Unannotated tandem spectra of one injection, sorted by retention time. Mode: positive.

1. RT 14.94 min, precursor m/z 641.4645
[133.105,4];
[147.120,2];
[153.126,3];
[161.133,3];
[171.136,4];
[189.165,14];
[257.230,3];
[267.210,3];
[275.241,3];
[285.225,17];
[286.230,4];
[303.233,100];
[304.236,23];
[305.238,4];
[321.243,22];
[322.245,4]

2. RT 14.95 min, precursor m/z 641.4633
[133.101,4];
[153.127,3];
[161.133,3];
[171.139,4];
[189.163,13];
[190.169,2];
[267.212,3];
[275.235,2];
[285.221,14];
[286.226,4];
[303.232,100];
[304.235,21];
[305.241,3];
[321.245,12];
[322.249,2]

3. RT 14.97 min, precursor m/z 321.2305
[69.069,30];
[81.070,62];
[83.086,22];
[91.055,44];
[95.086,100];
[105.071,53];
[107.086,54];
[109.103,47];
[119.087,32];
[121.064,31];
[121.101,41];
[123.118,29];
[133.101,50];
[135.083,21];
[135.119,30];
[145.102,25];
[147.116,51];
[149.133,34];
[159.118,39];
[161.133,42];
[163.148,22];
[173.134,24];
[175.147,21];
[177.129,26];
[187.151,23];
[257.226,45];
[275.236,39];
[303.234,55]

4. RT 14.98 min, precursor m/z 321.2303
[69.070,37];
[81.071,64];
[91.055,54];
[93.072,37];
[95.086,100];
[97.066,19];
[105.069,54];
[107.087,59];
[109.101,45];
[119.086,48];
[121.066,46];
[121.101,38];
[123.117,38];
[133.102,76];
[135.116,34];
[145.102,21];
[147.117,68];
[149.131,36];
[159.117,59];
[161.135,49];
[163.112,20];
[163.148,33];
[173.132,23];
[187.150,27];
[201.165,23];
[257.228,44];
[275.238,30];
[303.232,72]

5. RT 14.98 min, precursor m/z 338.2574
[69.072,21];
[81.071,50];
[91.055,59];
[93.070,22];
[95.087,100];
[105.072,51];
[107.088,32];
[109.101,35];
[119.086,44];
[121.104,23];
[133.102,96];
[134.106,20];
[135.114,29];
[145.103,51];
[147.119,61];
[149.133,19];
[159.120,20];
[161.135,68];
[173.131,20];
[175.148,24];
[177.128,20];
[187.150,41];
[189.165,55];
[207.138,27];
[209.155,21];
[285.221,23];
[303.235,90];
[304.235,35]

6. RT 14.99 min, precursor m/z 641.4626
[133.102,6];
[153.127,3];
[161.133,3];
[171.138,4];
[189.165,12];
[190.168,2];
[267.212,3];
[285.223,18];
[286.226,4];
[303.232,100];
[304.236,20];
[305.240,3];
[321.242,8]

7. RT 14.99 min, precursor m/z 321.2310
[69.071,22];
[81.071,41];
[83.085,25];
[91.055,46];
[93.073,24];
[95.086,100];
[105.071,38];
[107.086,36];
[109.101,43];
[119.087,29];
[121.065,38];
[121.104,25];
[123.118,23];
[131.084,20];
[133.102,62];
[135.082,19];
[135.118,22];
[145.101,27];
[147.119,54];
[149.134,21];
[151.113,21];
[159.119,34];
[161.132,25];
[163.112,18];
[187.147,26];
[257.227,46];
[275.233,31];
[303.231,56]

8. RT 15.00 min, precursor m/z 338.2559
[81.070,30];
[83.085,18];
[91.055,54];
[93.071,17];
[95.086,70];
[97.102,15];
[105.071,48];
[107.086,29];
[109.101,27];
[111.081,16];
[119.085,51];
[121.101,30];
[133.103,78];
[135.120,21];
[145.100,36];
[147.119,55];
[149.133,18];
[153.131,21];
[159.121,19];
[161.135,41];
[175.145,17];
[189.129,15];
[189.165,47];
[209.156,24];
[229.194,21];
[267.213,17];
[303.234,100];
[304.237,18]

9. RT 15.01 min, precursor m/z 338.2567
[69.068,21];
[81.071,35];
[83.085,18];
[91.056,54];
[93.071,43];
[95.087,72];
[105.070,44];
[107.087,27];
[109.101,38];
[119.086,38];
[121.102,27];
[123.121,16];
[133.103,100];
[135.116,36];
[145.101,32];
[147.117,68];
[149.134,22];
[159.120,37];
[161.133,66];
[162.135,15];
[173.134,18];
[189.170,37];
[207.143,18];
[209.158,21];
[267.213,19];
[285.220,29];
[303.231,89];
[304.237,26]

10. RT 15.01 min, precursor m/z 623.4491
[95.093,3];
[119.095,3];
[121.102,2];
[133.102,5];
[143.123,2];
[153.125,6];
[159.125,2];
[161.129,4];
[171.134,3];
[189.163,8];
[190.183,3];
[211.131,2];
[229.184,2];
[255.218,2];
[257.237,7];
[267.213,3];
[275.234,3];
[283.205,3];
[285.225,14];
[286.223,2];
[301.209,3];
[303.140,2];
[303.232,100];
[304.234,22];
[305.244,4];
[321.239,12];
[322.242,2]

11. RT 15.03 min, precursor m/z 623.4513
[91.057,3];
[95.084,3];
[107.086,3];
[109.103,6];
[119.086,6];
[121.102,3];
[133.107,8];
[134.113,3];
[161.132,4];
[169.122,3];
[171.138,5];
[175.160,2];
[176.107,2];
[189.166,8];
[209.161,2];
[229.192,3];
[267.221,2];
[285.219,20];
[286.229,2];
[301.210,3];
[303.233,100];
[304.235,20];
[305.241,4];
[306.243,2];
[321.240,10];
[322.242,4];
[588.499,4];
[605.562,2]

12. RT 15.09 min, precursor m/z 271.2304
[69.070,32];
[79.056,21];
[81.070,79];
[93.071,64];
[95.087,100];
[105.071,75];
[107.087,81];
[109.102,80];
[119.087,83];
[121.103,59];
[123.118,32];
[131.087,21];
[133.103,45];
[135.118,27];
[145.103,44];
[147.118,59];
[149.134,40];
[159.116,96];
[160.121,15];
[161.134,71];
[163.150,39];
[173.136,37];
[175.148,43];
[187.148,27];
[189.166,19];
[201.164,57];
[215.179,70];
[216.182,13]

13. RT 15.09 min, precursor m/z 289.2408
[67.054,14];
[69.069,11];
[79.054,26];
[81.070,84];
[91.055,10];
[93.070,65];
[95.086,62];
[105.070,30];
[107.086,61];
[109.100,61];
[119.088,21];
[121.102,100];
[123.117,30];
[133.104,13];
[135.118,48];
[145.099,16];
[147.116,27];
[149.133,100];
[159.118,25];
[161.134,22];
[163.150,20];
[175.148,19];
[177.162,11];
[187.148,19];
[189.161,11];
[201.164,21];
[215.177,20];
[271.245,24]

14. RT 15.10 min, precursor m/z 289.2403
[67.053,11];
[69.070,11];
[79.054,14];
[81.071,88];
[91.054,15];
[93.071,60];
[95.086,74];
[105.070,24];
[107.086,73];
[109.102,47];
[119.086,31];
[121.102,100];
[122.104,12];
[123.117,26];
[133.105,12];
[135.116,50];
[145.101,17];
[147.118,27];
[149.132,94];
[159.116,29];
[161.135,24];
[163.149,25];
[173.134,10];
[175.148,24];
[187.152,15];
[201.162,17];
[215.181,15];
[271.242,33]

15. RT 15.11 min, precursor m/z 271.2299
[67.054,25];
[69.071,28];
[79.057,20];
[81.070,100];
[83.087,18];
[93.070,45];
[95.086,91];
[105.071,63];
[107.086,93];
[109.103,89];
[119.087,94];
[121.102,75];
[123.117,36];
[131.087,30];
[133.102,49];
[135.116,34];
[145.102,60];
[147.119,62];
[149.133,54];
[159.117,84];
[161.133,79];
[163.149,59];
[173.134,37];
[175.150,49];
[187.149,25];
[189.164,23];
[201.163,55];
[215.181,93]

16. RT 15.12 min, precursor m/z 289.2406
[67.054,17];
[69.071,15];
[79.054,20];
[81.071,97];
[93.071,71];
[95.086,69];
[105.072,24];
[107.087,76];
[109.102,59];
[119.087,31];
[121.102,100];
[123.115,27];
[133.102,16];
[135.118,53];
[145.101,16];
[147.117,23];
[149.134,97];
[150.135,16];
[159.119,23];
[161.133,30];
[163.147,25];
[173.131,13];
[175.149,17];
[187.150,15];
[189.166,12];
[201.165,20];
[215.179,22];
[271.243,30]

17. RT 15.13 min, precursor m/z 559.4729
[81.070,54];
[95.085,59];
[107.085,38];
[109.101,100];
[119.088,49];
[121.101,75];
[123.118,48];
[135.117,43];
[145.103,34];
[147.117,43];
[149.133,50];
[159.118,97];
[161.134,40];
[163.148,87];
[173.138,29];
[177.168,27];
[201.165,44];
[203.179,54];
[213.165,49];
[215.182,30];
[217.195,47];
[229.196,35];
[257.230,39];
[269.229,31];
[271.248,63];
[541.477,67];
[541.543,26];
[542.473,39]

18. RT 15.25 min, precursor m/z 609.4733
[81.069,12];
[95.085,14];
[109.103,16];
[119.087,12];
[121.103,13];
[135.119,6];
[149.134,35];
[163.147,22];
[189.167,9];
[195.136,8];
[209.155,6];
[223.171,15];
[237.184,9];
[277.218,10];
[285.220,23];
[286.230,6];
[287.234,8];
[289.214,8];
[291.228,17];
[303.230,30];
[305.251,100];
[306.250,22];
[307.254,6];
[317.250,7];
[319.259,8];
[331.264,8];
[385.307,7];
[591.469,8]

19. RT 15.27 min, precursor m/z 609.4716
[81.070,13];
[95.086,11];
[97.099,5];
[109.103,11];
[119.085,11];
[121.101,19];
[135.116,11];
[143.109,5];
[149.133,34];
[163.148,21];
[177.162,5];
[195.142,7];
[209.156,6];
[223.170,5];
[237.186,5];
[277.217,5];
[285.222,15];
[287.236,5];
[289.222,6];
[291.229,13];
[303.232,22];
[304.235,5];
[305.248,100];
[306.250,21];
[317.246,5];
[319.264,5];
[385.309,6];
[591.470,7]

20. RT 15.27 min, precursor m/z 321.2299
[69.070,35];
[81.070,100];
[93.071,38];
[95.085,92];
[97.101,44];
[105.071,53];
[107.087,71];
[109.102,74];
[119.086,52];
[121.066,48];
[121.102,60];
[123.118,57];
[133.102,42];
[135.081,64];
[135.117,46];
[137.096,30];
[147.118,54];
[149.134,53];
[151.113,35];
[159.119,50];
[161.133,50];
[163.113,41];
[163.148,38];
[173.132,30];
[177.127,35];
[187.148,30];
[257.224,40];
[275.238,41]

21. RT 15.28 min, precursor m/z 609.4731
[81.070,11];
[95.086,11];
[97.102,4];
[109.102,12];
[119.087,10];
[121.102,17];
[135.119,7];
[143.107,6];
[149.133,34];
[159.119,4];
[163.149,23];
[195.138,5];
[209.154,7];
[223.171,5];
[237.186,5];
[249.183,5];
[277.218,5];
[285.224,12];
[287.239,6];
[289.218,6];
[291.231,13];
[303.233,19];
[304.234,4];
[305.248,100];
[306.250,19];
[319.261,5];
[385.315,5];
[591.481,7]

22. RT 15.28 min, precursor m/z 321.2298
[69.069,30];
[81.070,86];
[93.072,37];
[95.086,100];
[97.065,26];
[97.102,37];
[105.071,34];
[107.086,72];
[109.102,64];
[119.086,50];
[121.065,44];
[121.100,66];
[123.117,47];
[133.102,42];
[135.082,55];
[135.118,29];
[147.118,67];
[149.133,50];
[151.113,33];
[159.117,44];
[161.133,46];
[163.114,28];
[173.133,38];
[177.127,39];
[187.148,28];
[213.163,29];
[257.226,37];
[275.239,33]

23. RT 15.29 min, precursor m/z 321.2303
[81.070,100];
[93.070,45];
[95.086,97];
[97.102,49];
[105.070,43];
[107.087,69];
[109.102,60];
[119.086,48];
[121.065,38];
[121.102,52];
[123.118,44];
[133.103,36];
[135.082,53];
[135.117,43];
[145.102,27];
[147.118,70];
[149.132,56];
[151.111,28];
[159.118,50];
[161.133,70];
[163.114,26];
[163.147,26];
[173.133,31];
[177.129,31];
[187.150,25];
[213.164,34];
[257.226,51];
[275.239,41]

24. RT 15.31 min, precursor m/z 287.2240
[81.069,37];
[91.056,16];
[93.072,22];
[95.086,48];
[105.069,55];
[107.087,41];
[109.103,40];
[119.086,50];
[121.105,25];
[131.084,21];
[133.101,32];
[135.118,19];
[145.101,66];
[146.105,17];
[147.118,40];
[157.107,18];
[159.118,100];
[161.135,22];
[173.130,41];
[174.133,20];
[175.153,15];
[177.132,15];
[185.134,16];
[189.166,28];
[199.148,26];
[213.160,45];
[229.197,17];
[269.229,35]

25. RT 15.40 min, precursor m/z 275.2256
[79.055,16];
[81.069,63];
[83.089,12];
[85.064,13];
[91.053,17];
[93.072,70];
[95.088,50];
[97.095,9];
[105.072,20];
[107.088,37];
[109.102,28];
[113.096,23];
[119.088,18];
[121.102,100];
[123.120,14];
[135.117,20];
[136.128,8];
[145.107,11];
[147.121,15];
[149.132,86];
[159.117,16];
[161.132,42];
[162.143,11];
[163.149,34];
[164.154,8];
[173.144,8];
[201.167,12];
[257.223,8]

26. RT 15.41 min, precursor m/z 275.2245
[69.069,20];
[79.055,19];
[81.071,68];
[91.052,12];
[93.070,72];
[95.085,62];
[97.099,10];
[105.070,38];
[107.085,86];
[109.102,32];
[113.096,20];
[119.086,20];
[121.102,100];
[123.116,22];
[133.099,12];
[135.119,30];
[145.103,11];
[147.116,21];
[149.134,67];
[150.139,12];
[159.115,13];
[161.135,30];
[163.148,40];
[173.132,18];
[187.152,10];
[201.164,15];
[217.192,10];
[257.227,10]

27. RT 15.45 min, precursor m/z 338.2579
[81.070,41];
[93.071,29];
[95.086,26];
[97.102,12];
[105.071,9];
[107.086,21];
[109.102,23];
[111.081,7];
[121.102,70];
[123.119,8];
[125.096,10];
[135.116,18];
[137.130,7];
[147.118,16];
[149.132,100];
[151.154,9];
[159.114,7];
[161.134,10];
[163.149,26];
[173.136,8];
[175.150,8];
[195.135,9];
[201.165,9];
[257.229,25];
[275.240,39];
[276.243,11];
[303.233,26];
[305.251,19]

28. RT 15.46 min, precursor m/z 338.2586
[69.068,9];
[81.072,33];
[93.071,33];
[95.088,30];
[97.102,15];
[107.091,12];
[109.101,15];
[115.071,9];
[121.101,100];
[123.118,16];
[125.096,11];
[135.114,24];
[137.131,10];
[147.116,40];
[149.133,90];
[159.120,14];
[161.131,17];
[163.147,54];
[165.130,12];
[191.175,9];
[203.182,10];
[223.167,9];
[257.229,32];
[275.237,65];
[276.241,29];
[285.211,10];
[303.227,52];
[305.247,18]

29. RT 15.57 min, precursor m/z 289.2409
[67.055,22];
[69.071,25];
[79.056,23];
[81.071,90];
[93.070,79];
[95.086,100];
[105.070,46];
[107.086,99];
[109.101,67];
[119.085,44];
[121.102,96];
[123.118,26];
[133.102,37];
[135.119,66];
[145.102,31];
[147.116,40];
[149.134,94];
[159.118,40];
[161.134,46];
[163.152,27];
[173.133,22];
[175.149,31];
[187.148,19];
[189.161,22];
[201.162,23];
[215.177,22];
[231.213,18];
[271.242,31]

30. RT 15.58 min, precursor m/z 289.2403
[67.054,13];
[69.070,13];
[81.070,73];
[83.084,19];
[93.070,48];
[95.087,76];
[105.070,32];
[107.087,49];
[109.102,47];
[119.085,33];
[121.101,100];
[123.117,23];
[133.103,17];
[135.117,42];
[145.101,13];
[147.119,28];
[149.133,67];
[150.138,12];
[159.118,23];
[161.137,20];
[163.148,29];
[173.134,14];
[175.148,22];
[189.160,21];
[201.164,13];
[215.180,18];
[231.215,12];
[271.245,22]

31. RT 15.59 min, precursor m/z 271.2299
[67.056,13];
[69.069,26];
[81.070,71];
[93.071,38];
[95.087,100];
[105.070,63];
[107.086,66];
[109.102,86];
[119.086,62];
[121.100,77];
[123.117,31];
[131.087,18];
[133.101,42];
[135.116,23];
[145.102,43];
[147.116,56];
[149.134,39];
[159.117,66];
[161.132,48];
[163.147,39];
[173.133,30];
[175.149,45];
[187.146,15];
[189.160,22];
[201.163,35];
[215.181,44];
[216.182,15];
[229.192,13]

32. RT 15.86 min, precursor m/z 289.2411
[67.054,12];
[69.070,15];
[79.055,12];
[81.070,88];
[83.082,12];
[85.065,30];
[91.053,13];
[93.070,59];
[95.086,74];
[99.082,15];
[105.071,27];
[107.085,39];
[109.100,34];
[113.098,12];
[119.085,30];
[121.102,100];
[123.120,11];
[133.103,18];
[135.117,34];
[145.102,30];
[147.125,19];
[149.131,55];
[159.118,35];
[161.133,40];
[163.147,31];
[173.133,20];
[177.167,13];
[271.246,17]

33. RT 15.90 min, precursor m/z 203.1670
[67.055,14];
[69.069,12];
[79.056,22];
[81.071,20];
[91.056,33];
[93.070,26];
[95.086,33];
[96.090,5];
[105.071,100];
[106.075,7];
[107.088,16];
[109.102,19];
[117.070,5];
[119.086,55];
[120.090,4];
[121.103,10];
[131.087,10];
[133.103,37];
[134.108,6];
[135.116,6];
[145.102,10];
[147.117,65];
[148.125,10];
[159.119,6];
[160.127,5];
[161.133,18];
[173.134,4];
[175.156,5]

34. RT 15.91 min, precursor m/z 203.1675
[67.054,19];
[69.069,12];
[77.038,10];
[79.055,14];
[81.071,23];
[83.085,7];
[91.055,41];
[92.058,5];
[93.072,25];
[95.086,35];
[105.071,100];
[106.075,8];
[107.086,14];
[109.102,18];
[117.070,7];
[119.086,55];
[120.087,9];
[121.101,17];
[123.119,5];
[131.086,11];
[133.102,45];
[145.102,11];
[147.118,54];
[148.119,6];
[159.118,6];
[161.131,19];
[173.135,5];
[175.151,4]

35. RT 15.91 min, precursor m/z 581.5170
[81.071,42];
[85.065,16];
[95.086,35];
[99.083,16];
[109.101,46];
[111.116,18];
[119.087,14];
[121.102,32];
[123.117,26];
[135.117,27];
[145.103,17];
[149.133,79];
[159.119,49];
[161.137,17];
[163.149,71];
[173.133,18];
[177.164,16];
[189.166,20];
[191.179,15];
[263.239,15];
[271.244,28];
[275.239,17];
[277.253,24];
[289.253,52];
[291.269,100];
[292.274,25];
[305.290,15];
[371.334,14]

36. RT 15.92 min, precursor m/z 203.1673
[67.055,19];
[69.070,13];
[77.040,7];
[79.054,19];
[81.070,28];
[91.055,47];
[93.070,26];
[95.087,28];
[96.091,5];
[103.054,6];
[105.071,100];
[106.077,7];
[107.088,17];
[109.102,20];
[117.073,7];
[119.087,44];
[120.090,4];
[121.103,13];
[123.117,5];
[131.084,7];
[133.101,45];
[135.115,5];
[145.101,12];
[147.118,63];
[148.120,6];
[159.118,6];
[160.124,6];
[161.132,14]

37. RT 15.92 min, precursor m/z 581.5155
[69.070,15];
[81.071,43];
[85.065,14];
[95.087,32];
[99.081,18];
[109.103,41];
[111.117,17];
[119.087,15];
[121.103,26];
[123.119,16];
[127.112,17];
[135.117,29];
[137.132,17];
[145.103,15];
[149.133,71];
[159.118,51];
[161.133,17];
[163.150,65];
[175.148,14];
[177.164,18];
[189.163,16];
[271.245,30];
[275.237,18];
[277.254,24];
[289.253,45];
[291.268,100];
[292.268,22];
[371.333,13]

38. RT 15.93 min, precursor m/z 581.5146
[81.070,30];
[85.066,14];
[95.086,33];
[109.102,35];
[111.119,14];
[119.086,17];
[121.102,28];
[123.118,17];
[127.112,18];
[135.117,16];
[145.102,12];
[149.133,60];
[159.118,44];
[161.133,16];
[163.149,57];
[173.133,15];
[177.166,17];
[189.164,16];
[263.238,12];
[271.243,21];
[273.258,13];
[275.238,14];
[277.255,18];
[289.254,39];
[290.258,12];
[291.268,100];
[292.273,15];
[371.332,14]

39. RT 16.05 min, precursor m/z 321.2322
[81.072,66];
[93.071,32];
[95.086,92];
[97.101,42];
[105.070,46];
[107.086,71];
[109.101,58];
[119.087,66];
[121.065,67];
[121.100,59];
[123.118,29];
[133.101,64];
[135.082,58];
[135.117,60];
[145.101,53];
[147.116,62];
[149.133,45];
[159.117,82];
[161.133,54];
[163.111,52];
[163.148,33];
[173.134,43];
[177.128,79];
[187.152,29];
[201.163,39];
[217.201,28];
[257.228,100];
[275.239,61]

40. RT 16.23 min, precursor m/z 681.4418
[119.086,7];
[153.131,6];
[161.134,6];
[261.220,8];
[273.263,5];
[275.161,7];
[275.236,25];
[279.199,11];
[285.224,18];
[285.274,6];
[286.226,7];
[303.231,100];
[304.234,36];
[305.241,7];
[307.193,14];
[308.191,7];
[317.200,7];
[321.243,89];
[322.246,28];
[323.246,10];
[325.203,37];
[325.298,6];
[326.190,10];
[326.246,6];
[339.257,23];
[340.260,9];
[601.586,6];
[644.538,5]

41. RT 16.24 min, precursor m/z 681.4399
[119.084,8];
[177.127,4];
[203.145,7];
[219.169,4];
[245.743,4];
[257.236,4];
[261.188,5];
[277.267,6];
[279.194,7];
[285.220,18];
[286.221,5];
[288.232,4];
[293.261,4];
[303.231,100];
[304.238,27];
[305.237,5];
[307.188,17];
[321.244,43];
[322.245,23];
[322.304,6];
[323.231,4];
[325.204,25];
[326.205,11];
[326.254,6];
[339.249,15];
[340.261,6]

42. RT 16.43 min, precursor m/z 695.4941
[127.114,6];
[143.111,8];
[147.141,6];
[205.157,9];
[275.237,7];
[275.276,7];
[285.216,25];
[286.229,8];
[301.212,8];
[303.235,100];
[304.245,19];
[305.244,11];
[305.325,6];
[309.203,10];
[319.229,12];
[320.221,9];
[321.243,77];
[322.237,15];
[323.177,12];
[337.185,6];
[337.251,7];
[339.258,10];
[357.206,9];
[363.205,6];
[623.476,8];
[641.429,5];
[655.453,6];
[660.487,6]

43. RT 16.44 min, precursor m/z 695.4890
[96.084,4];
[119.082,7];
[176.104,4];
[177.122,4];
[205.181,5];
[257.224,10];
[261.185,4];
[275.238,15];
[285.218,10];
[286.270,5];
[301.213,4];
[302.192,4];
[303.232,100];
[303.330,6];
[304.234,28];
[305.243,7];
[309.201,8];
[321.243,54];
[322.248,19];
[333.228,4];
[339.246,12];
[340.259,5];
[477.345,3];
[558.446,5];
[623.476,4];
[641.486,6];
[659.511,7];
[660.486,5]

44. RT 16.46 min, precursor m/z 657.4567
[81.071,9];
[119.091,10];
[131.089,6];
[133.099,8];
[145.108,5];
[147.117,14];
[161.133,11];
[191.109,5];
[201.163,5];
[211.145,7];
[229.156,5];
[255.214,12];
[257.226,11];
[273.223,7];
[283.211,6];
[285.220,12];
[287.231,6];
[299.204,9];
[300.198,12];
[301.212,47];
[302.214,13];
[303.232,100];
[304.238,18];
[317.206,15];
[319.226,17];
[321.239,7];
[337.254,8];
[623.545,8]

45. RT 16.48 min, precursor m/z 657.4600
[81.070,6];
[109.102,4];
[119.086,6];
[123.120,5];
[145.101,5];
[149.126,5];
[163.146,4];
[201.173,5];
[209.155,7];
[229.195,4];
[231.136,4];
[255.212,5];
[257.231,7];
[273.228,7];
[281.196,4];
[283.212,5];
[284.215,6];
[285.222,14];
[286.226,5];
[286.268,4];
[299.202,9];
[301.217,37];
[302.227,9];
[303.232,100];
[304.235,16];
[317.214,10];
[318.212,4];
[319.230,10]

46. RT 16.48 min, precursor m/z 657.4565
[81.070,4];
[95.085,12];
[109.099,5];
[119.089,5];
[121.104,5];
[147.121,5];
[161.131,12];
[175.161,4];
[201.164,5];
[209.150,4];
[243.168,5];
[255.211,8];
[257.229,5];
[275.249,4];
[283.202,7];
[285.221,9];
[286.222,4];
[287.236,5];
[299.203,5];
[301.217,35];
[302.229,7];
[303.234,100];
[304.232,27];
[305.240,4];
[317.211,9];
[319.222,7];
[321.307,4];
[639.435,7]

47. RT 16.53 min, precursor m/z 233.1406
[77.040,6];
[79.055,7];
[81.069,12];
[91.053,8];
[93.067,6];
[95.014,100];
[95.091,4];
[96.015,5];
[105.084,7];
[107.087,8];
[109.066,27];
[115.059,4];
[117.070,4];
[119.083,4];
[121.102,4];
[130.077,4];
[131.089,6];
[149.101,6];
[157.105,5];
[161.130,6];
[173.099,4];
[177.095,31];
[183.108,4]

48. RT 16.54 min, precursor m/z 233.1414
[67.054,3];
[79.055,6];
[81.033,7];
[81.070,13];
[91.055,5];
[93.069,10];
[95.013,100];
[95.048,4];
[95.083,5];
[96.018,6];
[97.030,4];
[105.071,8];
[107.050,3];
[107.085,3];
[109.065,28];
[119.089,4];
[121.100,3];
[131.085,7];
[135.096,4];
[142.076,5];
[145.102,7];
[146.098,3];
[147.116,4];
[149.065,4];
[149.096,4];
[157.100,5];
[177.092,29];
[178.094,3]

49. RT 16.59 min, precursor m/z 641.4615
[109.104,8];
[125.095,6];
[133.099,6];
[149.129,5];
[159.121,7];
[163.162,4];
[165.130,4];
[177.132,7];
[187.154,7];
[193.162,5];
[231.149,5];
[255.217,5];
[267.213,7];
[268.209,4];
[275.238,20];
[285.227,23];
[286.223,4];
[287.244,7];
[299.198,5];
[299.245,6];
[301.216,7];
[302.221,4];
[303.232,100];
[304.231,18];
[305.243,6];
[317.212,5];
[321.242,15];
[322.240,5]

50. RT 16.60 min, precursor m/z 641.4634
[97.098,5];
[109.105,5];
[119.087,5];
[121.102,11];
[135.112,5];
[139.108,4];
[145.105,4];
[159.120,10];
[161.084,5];
[175.121,4];
[177.126,5];
[201.164,4];
[205.161,6];
[247.150,5];
[257.222,14];
[267.217,6];
[275.235,20];
[276.243,6];
[285.222,35];
[286.226,8];
[299.199,5];
[303.231,100];
[304.237,21];
[305.235,8];
[321.238,11];
[587.426,4];
[605.551,5];
[639.542,5]

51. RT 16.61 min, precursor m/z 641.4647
[107.087,5];
[135.125,5];
[153.148,5];
[159.120,9];
[161.128,4];
[175.109,7];
[175.147,5];
[177.128,8];
[191.173,5];
[195.136,5];
[205.169,4];
[213.157,5];
[257.230,17];
[267.199,5];
[269.229,6];
[275.241,25];
[275.292,6];
[276.241,5];
[283.200,6];
[285.226,29];
[286.229,7];
[301.214,6];
[303.233,100];
[304.241,33];
[305.250,4];
[321.240,9];
[322.243,5];
[624.470,5]

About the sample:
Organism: Eremophila margarethae
Acquired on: micrOTOF-Q II
Phylogenetic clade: h10
Setting: eremean
Material: leaf extract
Dataset: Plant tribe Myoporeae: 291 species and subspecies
